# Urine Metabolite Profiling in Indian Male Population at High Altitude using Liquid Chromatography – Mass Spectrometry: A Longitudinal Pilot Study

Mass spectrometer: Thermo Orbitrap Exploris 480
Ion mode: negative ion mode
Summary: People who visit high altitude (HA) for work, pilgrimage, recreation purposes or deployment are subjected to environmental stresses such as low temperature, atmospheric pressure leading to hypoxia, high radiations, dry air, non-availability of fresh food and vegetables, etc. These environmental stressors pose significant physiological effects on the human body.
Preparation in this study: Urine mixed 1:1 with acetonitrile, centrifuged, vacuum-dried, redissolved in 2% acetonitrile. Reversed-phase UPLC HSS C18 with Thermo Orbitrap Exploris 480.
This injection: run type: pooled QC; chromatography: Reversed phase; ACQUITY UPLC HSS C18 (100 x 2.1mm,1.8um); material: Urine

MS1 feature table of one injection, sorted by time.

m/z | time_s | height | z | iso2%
213.0013 | 310 | 1.6e7 | - | -
243.9914 | 310 | 1.5e7 | - | -
620.1570 | 310 | 1.4e7 | - | -
179.0344 | 310 | 1.3e7 | - | -
291.9582 | 310 | 1.2e7 | - | -
614.1530 | 310 | 1.2e7 | 1 | -
672.0728 | 310 | 8.5e6 | - | -
655.0461 | 310 | 7.8e6 | - | -
612.1371 | 310 | 5.9e6 | - | -
169.0501 | 310 | 5.3e6 | - | -
459.1064 | 310 | 4.8e6 | - | -
538.0692 | 310 | 3.5e6 | - | -
586.1583 | 310 | 3.1e6 | - | -
616.1687 | 311 | 1.0e7 | 1 | -
239.0553 | 311 | 1.0e7 | - | -
505.2289 | 311 | 9.3e6 | - | -
574.1584 | 311 | 5.7e6 | - | -
658.1791 | 311 | 5.3e6 | - | -
554.0957 | 311 | 4.4e6 | - | -
153.0188 | 311 | 4.2e6 | - | -
246.0970 | 311 | 2.8e6 | - | -
210.9938 | 311 | 2.7e6 | - | -
584.1062 | 312 | 1.6e7 | - | -
264.0992 | 312 | 8.5e6 | - | -
594.1383 | 312 | 8.4e6 | - | -
605.1973 | 312 | 5.6e6 | - | -
196.0431 | 312 | 3.0e6 | - | -
251.0123 | 313 | 1.3e7 | - | -
291.0535 | 313 | 7.0e6 | - | -
132.0451 | 313 | 6.9e6 | - | -
361.0700 | 313 | 3.4e6 | - | -
467.1116 | 313 | 2.8e6 | - | -
264.1002 | 314 | 1.5e7 | - | -
226.3883 | 314 | 1.2e7 | - | -
245.0923 | 314 | 1.2e7 | - | -
127.0511 | 314 | 1.0e7 | - | -
334.1320 | 314 | 1.0e7 | - | -
212.9984 | 314 | 8.6e6 | - | -
625.2593 | 314 | 3.4e6 | - | -
211.9899 | 314 | 3.3e6 | - | -
359.0971 | 315 | 1.5e7 | - | -
313.1033 | 315 | 1.5e7 | - | -
623.2437 | 315 | 1.0e7 | - | -
551.1323 | 315 | 8.7e6 | - | -
286.0745 | 315 | 8.1e6 | - | -
279.0978 | 315 | 7.8e6 | - | -
526.1118 | 315 | 6.0e6 | - | -
299.0794 | 315 | 3.9e6 | - | -
667.2703 | 315 | 3.9e6 | - | -
357.0815 | 315 | 3.5e6 | - | -
263.1101 | 316 | 1.7e7 | - | -
226.3907 | 316 | 7.9e6 | - | -
263.1147 | 316 | 6.7e6 | - | -
621.2280 | 316 | 6.6e6 | - | -
229.0168 | 316 | 5.4e6 | - | -
585.2282 | 316 | 4.3e6 | - | -
572.1058 | 316 | 3.3e6 | - | -
230.1026 | 316 | 2.9e6 | - | -
609.2283 | 317 | 1.7e7 | 1 | -
332.0799 | 317 | 1.1e7 | - | -
600.1818 | 317 | 1.0e7 | - | -
665.2543 | 317 | 8.3e6 | - | -
336.0716 | 317 | 8.1e6 | - | -
347.0972 | 317 | 6.3e6 | - | -
343.0657 | 317 | 5.9e6 | - | -
558.1269 | 317 | 5.9e6 | - | -
609.2643 | 317 | 5.3e6 | - | -
389.1075 | 317 | 4.9e6 | - | -
549.1949 | 317 | 4.0e6 | - | -
345.1180 | 318 | 1.2e7 | - | -
488.1151 | 318 | 1.0e7 | - | -
564.1273 | 318 | 9.7e6 | - | -
289.0014 | 318 | 9.4e6 | - | -
628.1322 | 318 | 7.1e6 | 1 | -
115.0763 | 318 | 6.8e6 | - | -
549.0801 | 318 | 6.6e6 | - | -
315.0712 | 318 | 5.4e6 | - | -
402.1474 | 318 | 4.7e6 | - | -
498.0936 | 318 | 3.9e6 | - | -
141.0554 | 318 | 3.3e6 | - | -
127.0147 | 318 | 3.1e6 | - | -
303.1440 | 319 | 1.5e7 | 1 | -
134.0609 | 319 | 1.5e7 | - | -
363.1649 | 319 | 1.4e7 | 1 | -
638.1503 | 319 | 1.1e7 | - | -
233.1023 | 319 | 1.0e7 | - | -
590.1531 | 319 | 9.0e6 | 1 | -
425.1412 | 319 | 7.8e6 | - | -
256.9754 | 319 | 7.8e6 | - | -
220.0608 | 319 | 7.4e6 | - | -
383.0969 | 319 | 6.8e6 | - | -
446.9923 | 319 | 6.1e6 | - | -
197.9859 | 319 | 6.1e6 | - | -
167.0378 | 319 | 3.3e6 | - | -
667.3061 | 319 | 3.1e6 | - | -
627.2748 | 319 | 2.9e6 | - | -
516.1529 | 319 | 2.7e6 | - | -
399.1283 | 320 | 1.7e7 | 1 | -
576.1740 | 320 | 1.4e7 | 1 | -
614.1530 | 320 | 1.1e7 | 1 | -
